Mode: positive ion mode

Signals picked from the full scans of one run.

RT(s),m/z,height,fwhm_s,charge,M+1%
957,486.252,2.9e1,5,-,-
957,262.253,2.4e1,2,-,-
957,667.419,2.3e1,3,-,-
957,601.424,6.5e1,10,1,31
957,616.418,6.4e1,6,-,-
957,451.276,6.0e1,6,-,-
957,911.534,5.1e1,2,-,-
957,399.256,4.3e1,4,-,-
958,615.406,8.3e1,6,-,-
958,618.417,7.5e1,5,-,-
958,435.284,7.0e1,5,-,-
958,649.403,6.3e1,6,-,-
958,650.420,6.0e1,5,1,53
958,313.268,5.2e1,7,-,-
958,381.240,4.6e1,7,-,-
958,345.214,3.3e1,5,-,-
958,467.273,3.1e1,3,-,-
958,715.200,2.8e1,7,-,-
958,436.303,2.6e1,4,-,-
958,599.411,9.5e1,6,-,-
958,633.411,8.6e1,6,1,54
958,573.483,7.9e1,13,1,38
958,665.392,7.0e1,4,1,52
958,343.224,5.0e1,6,-,-
958,315.194,5.0e1,8,-,-
958,690.456,5.0e1,4,-,-
958,103.957,4.8e1,62,-,-
958,632.407,4.6e1,6,-,-
958,906.550,4.1e1,6,-,-
958,956.584,2.7e1,5,-,-
958,385.233,2.5e1,8,-,-
958,407.253,2.3e1,4,-,-
959,383.357,8.2e1,5,-,-
959,316.199,8.0e1,7,-,-
959,335.255,5.2e1,13,-,-
959,940.602,4.5e1,6,-,-
959,221.149,3.8e1,4,-,-
959,749.308,2.9e1,3,-,-
959,832.494,2.5e1,5,-,-
959,481.348,2.4e1,4,-,-
959,865.466,4.0e1,8,-,-
959,672.410,2.8e1,5,-,-
959,171.146,2.8e1,15,-,-
959,907.568,2.4e1,6,-,-
960,954.558,7.6e1,7,1,53
960,871.507,5.6e1,3,-,-
960,717.561,5.0e1,6,-,-
960,681.371,4.6e1,5,-,-
960,674.434,4.3e1,13,-,-
960,940.588,3.6e1,8,-,-
960,860.520,3.4e1,5,-,-
960,437.322,3.3e1,3,-,-
960,912.544,2.9e1,5,-,-
960,237.150,2.6e1,3,-,-
960,619.421,2.5e1,5,-,-
960,102.092,2.3e1,12,-,-
960,229.138,4.3e1,9,-,-
960,945.521,2.5e1,6,-,-
960,410.375,2.3e1,3,-,-
961,102.074,5.5e1,17,-,-
961,912.529,3.0e1,11,-,-
961,367.282,5.9e1,4,-,-
961,906.564,5.0e1,3,-,-
961,142.095,3.1e1,7,-,-
961,905.517,2.8e1,2,-,-
961,171.150,2.3e1,6,-,-
962,871.496,4.7e1,5,1,52
962,142.099,2.7e1,4,-,-
962,391.278,5.7e1,20,-,-
962,690.468,4.6e1,8,-,-
963,738.525,3.5e1,4,-,-
964,426.389,4.6e1,6,-,-
964,486.257,2.9e1,4,-,-
965,383.361,1.0e2,21,1,37
965,617.414,5.8e1,3,1,43
965,599.404,3.4e1,5,-,-
965,616.405,3.1e1,6,-,-
965,831.469,3.0e1,5,-,-
966,650.425,4.7e1,4,-,-
966,616.416,3.4e1,12,-,-
966,399.310,2.6e1,5,-,-
966,583.401,2.4e1,4,-,-
966,215.123,2.3e1,3,-,-
966,229.140,4.5e1,12,-,-
966,282.277,3.9e1,6,-,-
967,188.959,4.8e1,20,-,-
967,315.189,4.1e1,10,-,-
967,445.308,2.5e1,4,-,-
967,651.426,3.1e1,4,-,-
968,714.475,2.3e1,9,-,-
968,617.422,6.2e1,7,-,-
968,410.386,5.2e1,5,-,-
968,188.959,4.8e1,20,-,-
969,146.980,3.1e1,41,-,-
969,401.283,2.9e1,5,-,-
969,289.176,2.8e1,8,-,-
969,317.207,5.9e1,5,-,-
969,102.073,5.8e1,14,-,-
969,316.200,3.7e1,9,-,-
969,170.095,3.5e1,28,-,-
969,382.240,2.8e1,8,-,-
970,451.277,3.3e1,8,-,-
970,633.421,3.1e1,7,-,-
971,600.415,5.3e1,11,-,-
971,599.402,4.9e1,4,-,-
971,571.507,4.1e1,7,-,-
971,615.403,4.0e1,5,-,-
971,618.417,3.5e1,4,-,-
971,335.253,2.8e1,4,-,-
971,601.418,7.8e1,3,1,44
971,583.413,5.1e1,4,-,-
971,401.286,2.6e1,5,-,-
972,599.412,5.4e1,4,-,-
972,639.284,4.8e1,5,-,-
972,730.505,4.4e1,6,-,-
972,177.053,4.1e1,21,-,-
972,190.960,3.9e1,6,-,-
972,381.240,3.5e1,3,-,-
972,570.505,9.9e1,6,-,-
972,932.625,5.5e1,3,-,-
972,384.374,2.9e1,3,-,-
972,366.249,2.6e1,6,-,-
972,182.961,2.5e1,5,-,-
973,142.096,4.1e1,10,-,-
973,650.437,3.2e1,4,-,-
974,391.281,5.9e1,5,-,-
974,415.315,4.4e1,3,-,-
974,754.522,4.1e1,6,-,-
974,143.958,2.5e1,8,-,-
974,695.386,4.4e1,5,-,-
974,190.957,3.9e1,19,-,-
974,440.360,2.7e1,10,-,-
974,750.565,2.5e1,4,-,-
975,182.186,3.3e1,3,-,-
975,445.309,2.9e1,5,-,-
975,273.161,2.7e1,2,-,-
975,969.667,2.6e1,3,-,-
975,170.092,2.4e1,4,-,-
975,592.402,2.3e1,4,-,-
976,920.694,2.8e1,5,-,-
976,650.266,2.3e1,2,-,-
977,920.679,3.0e1,6,-,-
977,1261.564,7.2e1,5,1,104
977,745.278,3.7e1,6,-,-
978,257.128,1.0e2,5,-,-
978,684.278,8.9e1,5,-,-
978,677.265,8.8e1,5,-,-
978,713.286,8.8e1,6,-,-
978,389.136,7.8e1,5,-,-
978,506.192,3.8e1,6,1,53
978,749.162,3.6e1,3,-,-
978,756.293,2.2e1,4,-,-
978,643.279,9.2e1,6,1,47
978,581.235,7.4e1,6,-,-
978,612.412,6.8e1,4,-,-
978,700.275,6.3e1,4,-,-
978,710.282,6.2e1,6,-,-
978,1279.550,5.9e1,4,-,-
978,661.264,5.4e1,4,-,-
978,1227.545,5.3e1,6,1,109
978,283.143,5.2e1,5,-,-
978,733.266,4.7e1,4,-,-
978,744.276,4.4e1,3,-,-
978,1277.549,3.9e1,5,1,72
978,273.125,3.9e1,5,-,-
978,735.274,3.8e1,7,1,58
978,726.282,3.7e1,5,-,-
978,328.131,3.6e1,2,-,-
978,1319.466,3.2e1,3,1,82
978,303.127,2.8e1,5,-,-
979,1245.562,1.0e2,4,1,81
979,717.273,9.1e1,6,1,50
979,1261.543,9.0e1,4,1,75
979,389.130,8.0e1,4,1,37
979,665.304,7.3e1,3,-,-
979,680.303,6.9e1,6,-,-
979,1251.526,6.3e1,4,1,65
979,662.291,6.2e1,6,-,-
979,661.276,5.6e1,5,-,-
979,751.164,4.7e1,5,1,57
979,627.282,4.6e1,7,-,-
979,741.278,4.5e1,5,-,-
979,320.134,4.1e1,5,-,-
979,751.291,3.8e1,3,-,-
979,1244.553,2.7e1,4,-,-
979,1281.541,2.7e1,3,-,-
979,728.288,8.1e1,5,-,-
979,721.272,8.1e1,6,1,49
979,729.284,7.3e1,4,1,55
979,664.307,7.0e1,5,-,-
979,699.278,6.6e1,5,-,-
979,714.294,5.9e1,4,-,-
979,719.261,5.2e1,5,-,-
979,724.288,4.9e1,4,-,-
979,740.285,4.5e1,6,-,-
979,722.270,3.9e1,5,-,-
979,732.263,2.5e1,5,-,-
979,419.143,2.4e1,7,-,-
980,659.273,9.3e1,6,-,-
980,670.269,6.1e1,6,-,-
